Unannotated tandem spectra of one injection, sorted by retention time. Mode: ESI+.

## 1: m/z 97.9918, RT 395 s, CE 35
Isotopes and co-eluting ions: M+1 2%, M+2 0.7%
56.9656:100

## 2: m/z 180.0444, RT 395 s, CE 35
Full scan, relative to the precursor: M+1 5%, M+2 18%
155.9747:26 146.9612:3 132.9588:3 128.9510:6 116.0022:18 102.9486:5 97.9918:60 96.9382:4 57.0707:6 56.9655:100

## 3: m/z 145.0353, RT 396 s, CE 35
122.0194:16 121.9664:100 103.9560:6 62.9298:7

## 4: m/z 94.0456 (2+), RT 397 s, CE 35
100.0249:3 82.5377:11 80.0350:27 71.0298:100 62.0246:4

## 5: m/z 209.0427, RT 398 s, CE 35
184.9690:10 174.0513:15 165.0457:12 149.0596:14 143.9969:19 137.0146:7 125.9865:17 102.9707:19 84.9603:100 57.0707:47

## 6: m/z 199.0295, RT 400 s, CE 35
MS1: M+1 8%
176.0137:11 158.0029:18 151.9786:34 141.0007:6 133.9681:60 125.0027:48 115.9578:63 106.9923:12 74.9316:100 74.0971:15

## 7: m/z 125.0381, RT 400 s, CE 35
120.0328:60 119.0359:30 118.0350:7 106.0662:9 102.0223:100 101.0255:63 100.0248:19 84.0119:10 83.0152:19 79.0546:8

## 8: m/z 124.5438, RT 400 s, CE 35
120.0327:21 119.0359:46 117.0813:8 102.0222:27 101.0255:100 100.0247:23 84.0118:7 83.0610:11 83.0151:14 52.9741:8

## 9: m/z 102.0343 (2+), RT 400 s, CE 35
97.0079:7 90.5264:7 88.0237:82 79.0185:98 76.5158:16 70.0133:13 67.5106:31 60.9583:6 58.5053:11 56.9656:100

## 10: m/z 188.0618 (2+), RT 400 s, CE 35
273.0215:23 255.0114:36 250.0057:100 231.9950:99 217.6839:41 174.0512:20 165.0457:14 163.9403:17 137.0145:21 57.0707:73

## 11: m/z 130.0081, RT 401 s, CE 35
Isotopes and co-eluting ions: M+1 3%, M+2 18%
130.0083:6 125.0026:3 120.0239:35 102.0135:2 97.0081:100 88.9532:5 78.9977:14

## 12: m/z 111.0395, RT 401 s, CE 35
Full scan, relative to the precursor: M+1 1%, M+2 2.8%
106.0150:3 97.0100:10 96.0098:19 88.0048:16 87.0046:100 77.9994:6

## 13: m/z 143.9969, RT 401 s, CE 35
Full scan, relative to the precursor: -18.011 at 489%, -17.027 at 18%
137.9982:7 129.1626:4 120.0239:100 119.9876:6 118.0303:4 105.9640:4 97.0080:7 84.9603:16

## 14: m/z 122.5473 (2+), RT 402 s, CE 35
219.0332:44 219.0203:10 211.2105:5 148.1026:5 132.2874:5 118.0352:40 100.0248:100 87.7306:5 82.0144:22 78.5976:5

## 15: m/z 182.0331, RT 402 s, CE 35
154.1048:22 149.0994:83 136.0011:80 121.0682:71 117.9908:100 116.9722:27 111.9686:30 107.0526:21 93.0371:43 75.0267:23

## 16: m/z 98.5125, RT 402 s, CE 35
87.0047:2 56.9655:100

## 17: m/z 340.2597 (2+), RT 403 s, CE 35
566.4281:10 435.3323:11 334.0633:16 322.2492:19 316.0522:34 288.0580:16 220.0021:31 209.1649:16 114.0916:100 84.9603:56

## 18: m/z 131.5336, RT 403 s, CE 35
125.9613:24 122.0194:100 107.9509:23 104.0812:4 99.0038:41 97.0080:19 90.9036:18 89.9405:23 72.9379:4 71.9300:12

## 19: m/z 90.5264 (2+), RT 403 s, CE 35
131.9747:5 113.9640:16 88.0239:26 87.0046:15 79.0184:28 76.5159:23 72.0815:10 72.0452:5 67.5106:22 56.9655:100

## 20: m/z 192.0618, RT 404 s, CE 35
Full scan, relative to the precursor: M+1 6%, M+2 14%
168.9402:24 167.9769:19 146.0297:21 133.0649:24 128.0195:100 119.0491:22 113.9639:15 105.9633:67 100.0248:12 80.9484:16

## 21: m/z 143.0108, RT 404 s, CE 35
137.9983:6 131.9744:15 120.0238:100 119.9880:5 118.9676:11 113.9639:32 102.0134:5 97.0082:9 90.9482:5 72.9378:10

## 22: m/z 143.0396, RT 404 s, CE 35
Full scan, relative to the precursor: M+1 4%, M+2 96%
143.0394:5 137.9982:5 131.9744:12 120.0238:100 119.9878:8 118.9676:9 113.9639:30 102.0133:5 97.0080:8 72.9379:9

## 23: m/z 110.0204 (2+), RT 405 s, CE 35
131.9743:12 113.9640:19 98.5125:11 96.0098:19 87.0046:100 86.5062:2 86.0070:5 77.9993:4

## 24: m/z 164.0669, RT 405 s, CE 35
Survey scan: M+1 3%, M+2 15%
141.0509:3 139.9868:2 139.9822:3 123.0406:10 118.0352:45 105.0338:4 100.0248:100 82.0144:18

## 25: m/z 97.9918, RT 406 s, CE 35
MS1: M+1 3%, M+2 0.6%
56.9655:100

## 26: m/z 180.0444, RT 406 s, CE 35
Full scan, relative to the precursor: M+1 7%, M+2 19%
155.9747:29 146.0199:5 140.9514:4 128.9509:6 120.0529:4 116.0021:23 102.9486:5 97.9918:67 57.0707:6 56.9655:100

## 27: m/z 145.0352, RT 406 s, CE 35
122.0194:15 121.9663:100 103.9560:6 62.9298:7

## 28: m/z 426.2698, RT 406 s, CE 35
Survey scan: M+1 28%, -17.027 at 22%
408.2298:6 383.0843:3 317.8974:3 303.1795:5 259.1544:9 215.1277:100 184.8699:3 181.8305:3 89.0602:7 80.9485:5

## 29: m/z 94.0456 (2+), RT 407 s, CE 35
100.0248:4 82.5377:12 80.0350:34 71.0298:100 62.0245:3

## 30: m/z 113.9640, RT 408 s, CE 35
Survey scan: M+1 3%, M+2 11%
113.9640:22 108.9587:6 96.0812:6 90.9482:42 72.9378:100 71.9409:3

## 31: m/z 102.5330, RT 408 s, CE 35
97.0288:5 97.0080:7 88.0237:74 79.0185:90 78.9976:4 74.0606:3 70.0132:12 60.9584:5 56.9655:100

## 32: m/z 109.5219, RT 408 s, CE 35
105.0036:3 96.0098:16 95.0123:3 87.0046:100 86.0069:22 81.0705:4 77.9994:7 77.0017:2 67.0549:5

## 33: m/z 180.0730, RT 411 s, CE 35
155.9747:33 137.0144:5 128.9511:8 126.9720:6 116.0022:22 102.9486:5 97.9918:70 96.9382:5 57.0707:12 56.9655:100

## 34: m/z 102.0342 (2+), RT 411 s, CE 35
97.0081:5 90.5264:4 88.0237:72 79.0185:100 76.5157:17 70.0132:14 67.5105:26 60.9584:7 58.5053:9 56.9655:97

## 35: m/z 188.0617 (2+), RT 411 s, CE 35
273.0218:17 255.0110:35 250.0055:100 231.9949:91 216.8329:35 174.0509:19 165.0455:18 163.9405:12 137.0145:12 57.0706:64

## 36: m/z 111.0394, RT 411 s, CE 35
97.0100:11 96.0098:18 88.0047:13 87.0046:100 77.9993:7

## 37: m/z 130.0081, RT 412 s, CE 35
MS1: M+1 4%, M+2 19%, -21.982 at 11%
130.0084:7 120.0238:36 102.0135:2 97.0081:100 88.9531:6 78.9977:13

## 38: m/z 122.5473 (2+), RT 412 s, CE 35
221.4994:21 118.0351:30 100.0248:100 97.0333:4 94.0657:7 94.0534:4 82.0143:21 77.7912:4 60.4201:4 55.1487:5

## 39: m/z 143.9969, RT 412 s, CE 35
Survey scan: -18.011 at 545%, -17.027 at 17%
137.9980:5 120.1151:4 120.0238:100 119.9881:6 116.8646:4 97.0081:6 92.9300:4 88.0762:5 84.9603:17 60.0706:4

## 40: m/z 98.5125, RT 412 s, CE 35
87.0046:2 56.9655:100

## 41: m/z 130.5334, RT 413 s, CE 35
125.0027:2 120.0238:34 102.0135:2 97.0081:100 88.9531:6 78.9977:12

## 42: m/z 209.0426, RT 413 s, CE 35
184.9693:8 174.0512:14 165.0456:10 149.0598:10 143.9969:20 137.0145:10 125.9864:13 102.9707:18 84.9603:100 57.0706:41

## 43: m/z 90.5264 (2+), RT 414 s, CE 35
131.9743:6 113.9641:12 88.0238:16 87.0046:12 80.6457:5 79.0187:20 76.5158:14 72.0814:15 67.5105:24 56.9656:100

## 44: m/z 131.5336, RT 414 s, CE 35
125.9611:24 122.0195:100 121.0271:5 120.0237:5 107.9508:19 99.0037:44 97.0080:22 90.9037:20 89.9404:17 71.9299:6

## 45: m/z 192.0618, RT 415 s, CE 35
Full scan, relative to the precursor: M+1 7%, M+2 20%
168.9400:26 167.9772:19 149.9406:16 146.0296:24 133.0648:20 128.0195:100 119.0493:16 110.0091:13 105.9633:40 80.9485:11

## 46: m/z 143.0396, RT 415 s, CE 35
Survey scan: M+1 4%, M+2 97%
143.0397:4 137.9983:7 131.9743:12 120.0238:100 119.9879:6 118.9675:12 113.9639:25 97.0080:7 72.9378:8 56.9430:4

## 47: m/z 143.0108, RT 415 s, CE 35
137.9984:7 131.9743:16 120.0238:100 119.9879:6 118.9676:13 113.9640:32 97.0082:8 90.9483:7 72.9377:11 56.9430:5

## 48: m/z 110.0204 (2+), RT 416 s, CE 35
131.9744:12 113.9640:21 105.0038:2 98.5125:14 96.0098:15 87.0046:100 86.5062:2 86.0069:6 77.9994:4

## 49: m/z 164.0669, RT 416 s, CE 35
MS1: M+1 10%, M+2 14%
141.0509:4 139.9823:3 123.0406:9 122.0196:3 118.0352:43 105.0340:14 100.0248:100 82.0144:22

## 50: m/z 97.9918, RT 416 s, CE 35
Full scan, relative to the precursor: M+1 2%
56.9656:100

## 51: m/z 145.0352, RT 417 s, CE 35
122.0195:16 121.9664:100 103.9560:7 62.9298:7

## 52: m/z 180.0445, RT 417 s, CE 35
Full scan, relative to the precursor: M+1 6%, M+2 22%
155.9748:29 142.9668:3 140.9513:4 128.9509:5 126.9725:3 116.0023:21 102.9486:5 97.9918:53 57.0706:9 56.9655:100

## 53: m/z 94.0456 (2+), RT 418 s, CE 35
100.0249:4 91.5429:3 82.5377:12 80.0350:32 71.0298:100 62.0245:4

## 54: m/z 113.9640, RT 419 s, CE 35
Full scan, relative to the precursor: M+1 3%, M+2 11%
113.9640:22 108.9587:6 96.0813:6 90.9482:42 79.0549:2 72.9378:100 71.9409:4

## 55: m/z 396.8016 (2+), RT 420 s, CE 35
566.4268:7 453.3428:8 435.3315:12 424.2073:8 228.1593:8 226.1908:7 222.6642:8 222.6497:15 209.1645:19 114.0917:100

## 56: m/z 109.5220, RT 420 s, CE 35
105.0037:2 96.0099:20 95.0121:3 87.0046:100 86.0070:17 81.0705:2 77.9993:5 67.0549:5

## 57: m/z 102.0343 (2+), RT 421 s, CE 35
97.0289:7 97.0080:6 90.5263:7 88.0237:76 79.0185:100 76.5158:19 70.0133:14 67.5106:32 58.5054:12 56.9656:100

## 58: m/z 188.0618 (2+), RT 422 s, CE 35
273.0214:21 255.0110:28 250.0056:100 231.9951:98 220.9495:19 174.0511:26 165.0459:17 163.9402:18 146.0197:20 57.0707:75

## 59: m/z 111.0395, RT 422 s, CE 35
97.0100:13 96.0098:22 88.0048:15 87.0046:100 77.9994:5

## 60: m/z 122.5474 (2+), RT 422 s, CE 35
220.5054:26 190.4429:5 190.3264:6 185.2240:6 179.6403:6 118.0352:43 100.0248:100 94.0657:12 88.0236:6 82.0143:33

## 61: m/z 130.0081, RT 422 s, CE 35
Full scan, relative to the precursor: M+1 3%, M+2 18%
130.0083:7 125.0028:4 120.0238:36 97.0081:100 88.9532:5 78.9977:14

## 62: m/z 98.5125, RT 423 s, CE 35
56.9656:100

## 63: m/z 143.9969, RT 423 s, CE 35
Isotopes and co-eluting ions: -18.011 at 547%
137.9983:6 121.0270:4 120.9653:4 120.0238:100 119.9877:11 97.0080:5 91.0920:4 84.9602:12 71.9078:4 56.0301:4

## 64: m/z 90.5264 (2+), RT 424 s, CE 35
131.9743:8 113.9637:12 88.0238:15 87.0047:27 79.0184:31 76.5158:22 72.0815:17 67.5106:35 66.8984:7 56.9656:100

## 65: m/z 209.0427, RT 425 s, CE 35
184.9693:9 174.0510:13 165.0458:12 149.0597:10 143.9968:20 137.0146:7 125.9864:14 102.9707:17 84.9603:100 57.0706:44

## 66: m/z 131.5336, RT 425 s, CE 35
125.9613:22 122.0195:100 120.0240:4 107.9508:17 99.0037:42 97.0081:23 90.9039:16 89.9404:20 72.9378:5 71.9301:5

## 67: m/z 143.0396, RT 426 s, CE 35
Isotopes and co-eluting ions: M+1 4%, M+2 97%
143.0397:3 137.9984:9 131.9744:10 120.0239:100 119.9879:5 118.9676:11 113.9640:28 97.0080:6 90.9482:4 72.9378:8

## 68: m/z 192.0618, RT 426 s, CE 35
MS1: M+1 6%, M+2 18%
168.9403:12 167.9773:11 167.9637:14 146.0300:35 133.0653:17 128.0195:100 119.0496:21 113.9640:8 110.0092:9 105.9634:45

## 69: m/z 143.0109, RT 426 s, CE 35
137.9983:8 131.9745:14 120.0239:100 119.9879:5 118.9676:12 113.9640:29 97.0080:7 90.9482:5 72.9378:10 56.9429:5

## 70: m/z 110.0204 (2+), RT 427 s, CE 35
131.9743:12 113.9640:23 98.5125:12 96.0098:17 87.0046:100 86.5062:3 86.0069:7 77.9994:5

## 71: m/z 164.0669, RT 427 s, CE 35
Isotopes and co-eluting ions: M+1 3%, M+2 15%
141.0509:5 139.9822:2 123.0406:11 122.0195:3 118.0352:44 105.0339:9 100.0248:100 82.0144:19

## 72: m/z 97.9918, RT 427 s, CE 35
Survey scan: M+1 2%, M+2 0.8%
56.9656:100

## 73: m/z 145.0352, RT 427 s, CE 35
122.0195:15 121.9664:100 103.9560:6 62.9298:7

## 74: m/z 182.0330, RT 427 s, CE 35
154.1045:28 149.0992:100 136.0011:87 121.0682:82 117.9908:97 116.9722:23 111.9687:31 107.0527:28 93.0371:45 75.0267:23

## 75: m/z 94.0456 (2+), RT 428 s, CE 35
100.0248:4 91.5428:2 82.5377:14 80.0350:33 71.0298:100 62.0245:3

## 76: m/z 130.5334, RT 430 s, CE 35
125.0027:3 120.0238:37 102.0134:2 97.0081:100 88.9532:7 78.9977:16

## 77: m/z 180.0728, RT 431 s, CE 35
155.9749:27 146.0195:4 140.9510:6 128.9507:6 120.0526:4 116.0022:23 102.9485:6 97.9918:65 57.0707:15 56.9655:100

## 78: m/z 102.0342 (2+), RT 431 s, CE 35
97.0080:6 90.5264:9 88.0237:71 79.0185:95 76.5158:17 70.0132:14 67.5106:29 59.0612:5 58.5054:9 56.9655:100

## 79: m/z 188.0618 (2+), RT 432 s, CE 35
273.0215:27 255.0109:37 250.0054:100 231.9949:95 219.3385:23 174.0509:23 165.0458:15 163.9402:18 146.0198:16 57.0706:68

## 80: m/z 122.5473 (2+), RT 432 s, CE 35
220.9557:12 220.9426:24 190.2408:7 127.8989:6 118.0351:34 109.6551:5 100.0248:100 82.0144:25 72.4732:6 53.5572:5

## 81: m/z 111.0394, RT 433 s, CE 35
97.0100:12 96.0098:20 88.0048:12 87.0046:100 77.9994:7

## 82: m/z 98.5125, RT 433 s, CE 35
56.9655:100

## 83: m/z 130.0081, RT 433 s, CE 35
130.0082:7 125.0026:2 120.0238:34 97.0081:100 88.9532:6 78.9976:13

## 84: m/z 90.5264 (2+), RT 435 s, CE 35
128.3624:8 113.9639:13 104.9299:8 88.0237:14 87.0044:11 79.0184:29 76.5157:32 72.0814:18 67.5105:28 56.9655:100

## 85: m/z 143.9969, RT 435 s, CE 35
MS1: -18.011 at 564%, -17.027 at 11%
130.8683:4 120.0238:100 119.9878:9 97.0080:8 84.9603:15 60.9585:5

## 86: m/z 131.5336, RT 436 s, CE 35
125.9611:16 122.0194:100 107.9508:12 105.1131:3 99.0036:37 97.0081:23 90.9037:16 89.9403:17 80.9932:4 71.9299:11

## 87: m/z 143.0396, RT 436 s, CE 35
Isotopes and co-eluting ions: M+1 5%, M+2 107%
137.9986:5 131.9743:10 120.0238:100 119.9878:8 118.9675:13 113.9640:30 102.0135:4 97.0080:8 90.9482:5 72.9378:8

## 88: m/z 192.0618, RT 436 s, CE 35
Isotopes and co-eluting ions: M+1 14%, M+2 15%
168.9401:16 167.9771:16 167.9633:13 149.9529:8 146.0299:30 133.0646:14 128.0194:100 119.0493:12 105.9633:42 58.0658:8

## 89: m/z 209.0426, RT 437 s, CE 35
184.9693:8 174.0510:13 165.0459:15 149.0597:12 143.9968:20 137.0146:7 125.9864:16 102.9707:17 84.9603:100 57.0706:46

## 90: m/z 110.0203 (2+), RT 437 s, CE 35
219.2122:2 219.1990:4 131.9743:14 113.9640:24 98.5125:13 96.0098:18 89.5072:2 87.0046:100 86.0070:4 77.9994:6

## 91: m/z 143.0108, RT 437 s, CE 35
137.9983:6 131.9743:12 120.0238:100 119.9878:6 118.9675:13 113.9640:29 97.0081:6 90.9483:5 72.9378:11 56.9430:5

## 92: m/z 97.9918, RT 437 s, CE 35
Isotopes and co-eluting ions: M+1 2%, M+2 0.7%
56.9655:100

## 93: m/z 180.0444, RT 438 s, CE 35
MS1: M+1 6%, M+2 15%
155.9746:32 146.0200:4 140.9513:4 132.9591:5 128.9511:5 116.0022:22 102.9487:6 97.9918:55 57.0707:8 56.9655:100

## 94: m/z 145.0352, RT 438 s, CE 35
122.0194:15 121.9664:100 103.9560:6 62.9298:7

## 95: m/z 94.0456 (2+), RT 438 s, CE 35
118.0352:2 100.0248:4 91.5428:2 82.5377:14 80.0350:32 71.0298:100 62.0245:3

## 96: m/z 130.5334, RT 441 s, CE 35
125.0027:2 120.0238:38 102.0135:2 97.0081:100 88.9531:5 78.9977:13

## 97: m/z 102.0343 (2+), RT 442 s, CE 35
97.0289:7 97.0081:8 90.5265:8 88.0237:86 79.0185:97 76.5158:21 70.0133:17 67.5106:34 58.5053:13 56.9656:100

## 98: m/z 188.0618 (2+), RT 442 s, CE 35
273.0219:23 255.0110:31 250.0055:100 231.9950:82 221.2016:18 174.0514:18 163.9402:20 146.0199:18 137.0145:17 57.0706:69

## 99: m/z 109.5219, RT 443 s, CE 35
105.0039:2 96.0097:18 95.0121:5 87.0046:100 86.0069:28 77.9994:5 67.0549:2

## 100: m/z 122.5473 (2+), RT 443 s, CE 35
220.9563:16 220.9427:23 179.4981:5 178.0041:6 118.0352:39 100.0248:100 94.9348:6 88.0235:6 82.0144:30 69.9599:5

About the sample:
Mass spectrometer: Thermo Q Exactive HF hybrid Orbitrap
Study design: Particulate metabolites were measured in surface seawater near the Hawaiian coast during a volcanic eruption. Stations differ in impact from lava-driven upwelling, with one station inside a phytoplankton bloom and another oligotrophic. The study asks how community metabolism differs between them.
Run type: pooled QC
Run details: material: Phytoplankton
Study: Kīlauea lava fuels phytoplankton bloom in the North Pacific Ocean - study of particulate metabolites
